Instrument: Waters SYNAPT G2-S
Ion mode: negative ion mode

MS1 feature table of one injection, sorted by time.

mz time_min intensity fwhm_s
260.874 4.79 5.8e2 24
363.167 4.79 5.5e2 6
516.090 4.79 5.5e2 15
475.089 4.79 4.2e2 7
390.150 4.79 2.7e2 6
198.113 4.81 1.6e3 5
174.956 4.81 1.1e3 21
385.188 4.81 1.0e3 7
405.178 4.81 5.3e2 7
373.151 4.81 5.0e2 5
175.024 4.81 4.0e2 15
253.146 4.81 2.8e2 9
361.187 4.83 2.6e3 5
385.186 4.83 1.2e3 9
757.254 4.83 1.1e3 5
705.291 4.83 6.2e2 5
779.234 4.83 2.8e2 4
377.197 4.84 2.0e3 5
347.171 4.84 1.7e3 5
395.030 4.84 3.7e2 22
695.179 4.84 3.1e2 33
488.161 4.86 4.2e3 5
359.117 4.86 1.4e3 5
215.001 4.86 5.2e2 12
608.113 4.86 4.6e2 4
744.301 4.86 4.6e2 5
691.121 4.86 4.0e2 22
473.147 4.86 3.4e2 7
186.113 4.88 3.6e3 5
586.128 4.88 1.1e3 5
164.071 4.88 7.4e2 36
306.063 4.88 7.1e2 5
284.151 4.88 6.0e2 5
343.918 4.88 5.5e2 5
393.074 4.88 5.5e2 34
236.093 4.88 4.6e2 21
254.102 4.88 4.0e2 4
347.208 4.88 3.8e2 5
301.148 4.88 2.6e2 4
254.141 4.90 6.3e2 6
